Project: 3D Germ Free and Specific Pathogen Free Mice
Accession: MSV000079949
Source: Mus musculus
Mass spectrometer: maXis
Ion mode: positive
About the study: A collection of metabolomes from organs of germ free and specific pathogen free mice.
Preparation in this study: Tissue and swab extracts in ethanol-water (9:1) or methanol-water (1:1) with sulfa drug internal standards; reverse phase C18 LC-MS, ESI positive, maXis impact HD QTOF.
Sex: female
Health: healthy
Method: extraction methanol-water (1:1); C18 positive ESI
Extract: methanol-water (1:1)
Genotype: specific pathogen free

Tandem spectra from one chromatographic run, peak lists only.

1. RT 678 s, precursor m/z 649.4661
strong (>30%): 647.4515 649.4651
medium (5-30%): 82.9450 213.0753 216.9298 232.1337 241.9389 264.2671 273.9287 286.1440 305.1593 351.1773 407.2159 420.3043 435.2943 462.2819 481.3559 482.5865 535.3219 537.3422 646.9211 647.5170

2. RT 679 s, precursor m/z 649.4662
strong (>30%): 213.0756 647.4456 649.4669
medium (5-30%): 139.0768 163.0580 167.0840 176.0654 211.0602 216.0289 334.2314 365.1912 369.3151 380.7520 432.8795 530.2001 535.3214 536.3076 536.4295 537.3404 538.3432 538.4203 646.5327

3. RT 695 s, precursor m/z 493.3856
strong (>30%): 381.2607 493.3819
medium (5-30%): 82.9900 115.9657 117.0923 137.0585 162.9992 176.0701 181.0880 197.0804 209.0788 223.1250 269.1344 331.1593 364.2507 382.2670 411.0906 445.2865 449.3183 465.3484 472.3168 491.3669

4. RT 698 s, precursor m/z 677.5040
strong (>30%): 264.1204 677.5071
medium (5-30%): 81.0206 262.8684 309.2050 311.1758 315.1759 331.1372 342.2177 342.7217 367.3412 385.2474 475.0072 476.1647 495.2366 497.8295 567.4239 607.4356 615.4871 617.5478 661.1829 675.4783

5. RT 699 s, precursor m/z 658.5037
strong (>30%): 658.5039
medium (5-30%): 225.0759 388.2491 434.2502 544.3667 546.3796 547.3794 656.4894
weak (<5%): 207.2213 264.1135 279.1585 284.8634 377.2102 377.2243 380.3336 545.3810 548.4070 601.4458 603.4509 618.6163 655.4946 656.6171

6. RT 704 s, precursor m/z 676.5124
strong (>30%): 99.1164 116.0688 133.0852 134.0225 169.1164 176.0679 198.0812 205.0120 269.0677 303.1471 343.1272 353.2241 353.7773 483.4598 499.3849 515.1620 588.5823 608.8056 618.5311 618.6596 619.2481 676.5187

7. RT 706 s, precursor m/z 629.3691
strong (>30%): 629.3656
medium (5-30%): 87.0451 113.0400 150.9776 153.0855 157.1157 158.9650 159.0627 168.0692 226.9509 265.0820 294.0516 301.1949 327.2001 349.1263 378.2691 401.2322 501.1223 554.3793 573.2542 574.2159 586.4846

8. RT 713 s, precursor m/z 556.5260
strong (>30%): 83.0854 118.0809 181.9464 213.0076 258.0038 274.1365 291.7965 301.9514 311.3021 331.1390 344.3520 345.1640 345.2047 367.1982 418.9928 454.7927 487.1075 490.4607 538.5126 539.5245 553.3382 556.5219

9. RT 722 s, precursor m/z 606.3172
strong (>30%): 124.9389 154.0654 172.0717 245.1139 277.2097 282.3099 293.1568 336.1794 336.2682 347.1654 383.1614 435.3358 479.3477 488.2628 563.7863 568.3549 577.7865 603.4015 603.4803 603.5690 604.4106 606.3198

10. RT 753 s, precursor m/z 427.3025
strong (>30%): 427.2992
medium (5-30%): 86.0951 107.9666 109.0983 124.0832 137.1351 161.0128 179.1136 211.1301 213.0204 220.9998 233.0360 246.2266 343.1414 357.1377 358.1489 367.3488 370.1888 381.2625 382.0974 409.3911 425.4283

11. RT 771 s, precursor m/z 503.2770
strong (>30%): 501.3705 503.2753
medium (5-30%): 96.9238 98.0693 117.9793 123.0902 124.0846 132.9807 137.0574 144.9883 176.0661 184.8832 259.1191 283.0913 300.9778 371.1639 375.2330 399.8561 401.2485 411.2649 437.2469 473.3377

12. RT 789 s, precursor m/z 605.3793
strong (>30%): 537.3909 538.3942
medium (5-30%): 102.1285 107.9650 162.9932 177.1047 189.1572 216.9806 238.9961 261.2102 262.1298 265.1606 272.8810 321.1562 442.4865 452.8031 466.4143 539.4019 557.4838 589.3688 603.3992 603.5129

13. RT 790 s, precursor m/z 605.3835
strong (>30%): 537.3936
medium (5-30%): 137.0584 176.0859 206.1487 206.9028 218.9344 220.9409 242.2844 242.9223 243.9364 357.9085 369.2108 439.0166 519.3832 535.5073 537.3305 538.4031 539.3940 540.9307 559.3045 602.4834 603.4092

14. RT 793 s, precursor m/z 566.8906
strong (>30%): 158.9644 226.9540
medium (5-30%): 45.9811 90.9791 98.9208 149.1145 162.9975 224.0138 227.9561 236.0910 254.8967 278.9727 301.3163 315.1390 317.9153 362.9217 365.9655 559.5754 563.3813 564.5663 564.6041 564.7930
